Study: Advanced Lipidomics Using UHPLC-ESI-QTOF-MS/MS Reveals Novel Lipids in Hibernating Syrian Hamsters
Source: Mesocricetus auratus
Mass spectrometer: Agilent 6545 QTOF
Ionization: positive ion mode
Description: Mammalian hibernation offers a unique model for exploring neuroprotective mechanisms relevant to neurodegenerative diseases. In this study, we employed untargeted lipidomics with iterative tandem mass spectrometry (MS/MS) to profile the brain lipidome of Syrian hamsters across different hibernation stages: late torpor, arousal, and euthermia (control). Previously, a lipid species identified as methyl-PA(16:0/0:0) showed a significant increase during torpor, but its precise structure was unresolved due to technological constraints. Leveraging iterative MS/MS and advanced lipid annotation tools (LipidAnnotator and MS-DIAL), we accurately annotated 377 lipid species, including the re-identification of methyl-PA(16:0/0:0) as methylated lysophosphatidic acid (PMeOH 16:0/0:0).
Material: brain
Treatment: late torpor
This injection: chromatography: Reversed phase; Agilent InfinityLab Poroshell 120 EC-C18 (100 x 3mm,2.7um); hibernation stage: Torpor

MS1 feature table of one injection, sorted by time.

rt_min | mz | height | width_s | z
5.60 | 509.431 | 6.6e2 | 9 | 1
5.60 | 151.122 | 4.7e2 | 22 | -
5.62 | 447.347 | 3.5e3 | 43 | -
5.65 | 498.422 | 4.7e2 | 11 | -
5.67 | 110.084 | 6.7e2 | 9 | -
5.67 | 440.409 | 6.7e2 | 21 | -
5.67 | 240.154 | 6.2e2 | 54 | -
5.67 | 1494.827 | 5.6e2 | 4 | 1
5.67 | 421.359 | 5.6e2 | 12 | -
5.67 | 270.971 | 5.0e2 | 100 | -
5.67 | 199.029 | 4.6e2 | 17 | -
5.67 | 1472.844 | 4.5e2 | 4 | -
5.69 | 469.434 | 5.1e2 | 41 | -
5.69 | 170.117 | 4.8e2 | 12 | -
5.70 | 264.964 | 5.8e2 | 198 | -
5.70 | 314.932 | 4.6e2 | 48 | -
5.70 | 185.013 | 4.6e2 | 129 | -
5.72 | 241.004 | 1.8e3 | 307 | -
5.72 | 534.499 | 1.1e3 | 5 | -
5.72 | 341.287 | 5.9e2 | 8 | -
5.74 | 178.123 | 1.0e3 | 7 | -
5.74 | 484.413 | 5.3e2 | 101 | -
5.75 | 178.131 | 9.1e2 | 32 | -
5.75 | 714.586 | 6.7e2 | 23 | -
5.75 | 228.195 | 5.8e2 | 13 | -
5.75 | 461.361 | 4.6e2 | 46 | -
5.77 | 485.432 | 2.8e3 | 6 | 1
5.77 | 1122.045 | 1.2e3 | 6 | 2
5.77 | 427.381 | 1.2e3 | 8 | -
5.77 | 1144.026 | 9.4e2 | 6 | 2
5.77 | 726.588 | 8.3e2 | 5 | 1
5.77 | 1111.052 | 8.0e2 | 6 | 2
5.77 | 519.415 | 5.3e2 | 39 | -
5.79 | 1100.062 | 1.4e3 | 5 | 2
5.79 | 1133.035 | 8.2e2 | 7 | 2
5.79 | 1155.014 | 5.7e2 | 9 | 2
5.80 | 226.988 | 5.9e2 | 37 | -
5.80 | 466.367 | 4.9e2 | 50 | -
5.80 | 107.071 | 4.8e2 | 22 | -
5.80 | 123.117 | 4.6e2 | 29 | -
